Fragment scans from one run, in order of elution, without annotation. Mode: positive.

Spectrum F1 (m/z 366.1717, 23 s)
mz,intensity
366.177,999
166.090,447
198.990,296
121.092,291
362.146,281
218.180,276
166.115,266
203.084,266
256.134,251
259.086,241
231.186,231
346.172,226
143.108,221
203.146,221
184.102,216
227.944,211
182.074,206
216.119,206

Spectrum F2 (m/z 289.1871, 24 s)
mz,intensity
272.159,999
132.102,321
273.215,231
255.136,206
235.082,186
176.016,180
214.005,177
254.141,177
226.158,173
210.757,170
210.128,167
100.073,151
175.114,151
256.131,148
133.063,141
185.165,138
274.018,138
142.119,135

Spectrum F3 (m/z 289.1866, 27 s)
mz,intensity
272.159,999
255.139,510
209.127,309
273.164,263
273.224,257
115.085,177
252.171,174
246.183,162
179.081,153
180.100,153
144.095,147
247.114,140
272.117,128
275.098,128
178.023,125
271.930,122
245.079,119
174.094,116

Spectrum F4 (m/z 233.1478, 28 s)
mz,intensity
215.137,999
233.149,900
132.098,524
145.970,524
216.057,514
203.136,495
109.063,475
174.990,445
186.011,435
148.055,425
216.107,425
189.104,415
215.096,415
187.104,406
216.151,406
189.170,386
213.124,376
217.117,376

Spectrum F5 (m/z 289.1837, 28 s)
mz,intensity
272.162,999
142.134,251
227.260,211
289.187,196
209.963,193
160.081,189
209.124,189
229.160,189
255.130,189
273.170,182
189.123,171
202.028,171
246.970,171
91.967,164
165.057,164
188.145,153
226.147,153
159.094,149

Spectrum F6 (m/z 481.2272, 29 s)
mz,intensity
120.079,999
262.143,467
279.201,442
166.086,426
114.055,393
159.085,393
219.157,393
224.090,393
387.229,352
106.055,344
390.223,311
465.241,311
132.052,303
369.951,303
293.037,295
316.764,295
462.404,295
209.096,287

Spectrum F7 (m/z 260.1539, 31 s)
mz,intensity
243.133,999
198.126,382
230.065,260
246.120,260
132.102,235
197.134,211
112.021,207
225.131,203
214.145,199
258.254,199
144.082,191
196.145,187
166.084,183
183.112,183
242.202,183
242.142,179
102.056,171
244.132,171

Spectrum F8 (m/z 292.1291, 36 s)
mz,intensity
142.123,999
160.134,859
159.087,789
280.216,579
132.077,539
132.136,529
140.105,519
290.171,470
273.216,460
275.096,430
170.060,420
274.222,420
155.141,410
273.010,400
167.078,390
149.003,370
283.049,370
219.172,360

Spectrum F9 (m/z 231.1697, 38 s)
mz,intensity
229.155,999
116.068,849
132.102,598
229.097,374
189.165,353
131.002,340
141.054,340
190.962,340
189.948,306
161.054,299
112.030,292
169.124,292
191.987,285
77.108,279
212.065,272
147.943,265
198.137,265
211.008,265

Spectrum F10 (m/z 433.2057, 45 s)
mz,intensity
205.095,999
188.069,854
257.144,465
118.066,404
227.085,397
315.006,381
197.080,374
201.042,366
172.929,359
416.156,359
206.095,351
409.254,351
227.044,328
144.076,320
146.063,313
239.247,297
414.189,290
341.004,267

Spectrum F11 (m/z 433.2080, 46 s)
mz,intensity
205.095,999
188.069,814
118.064,556
223.108,491
327.675,435
199.088,427
173.970,411
295.183,387
147.061,379
227.056,370
391.195,370
157.083,354
146.056,346
206.099,330
179.063,314
94.065,306
237.063,266
228.149,250

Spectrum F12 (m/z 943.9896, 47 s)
mz,intensity
944.001,999
228.073,610
546.925,610
320.227,599
827.065,589
445.078,558
441.295,526
206.102,463
719.700,452
796.845,421
718.542,400
373.886,389
201.991,379
769.991,337
456.938,315
550.912,252
753.867,242
646.563,231

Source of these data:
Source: Homo sapiens
Instrument: maXis
Study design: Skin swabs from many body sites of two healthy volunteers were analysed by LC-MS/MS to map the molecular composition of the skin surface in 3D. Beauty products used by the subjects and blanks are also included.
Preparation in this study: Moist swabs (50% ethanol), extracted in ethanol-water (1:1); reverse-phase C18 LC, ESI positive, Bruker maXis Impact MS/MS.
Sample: method: electrospray ionization (positive), C18 reverse phase, maXis Impact; extract: ethanol-water (1:1); material: skin swab; clinical group: healthy
Study: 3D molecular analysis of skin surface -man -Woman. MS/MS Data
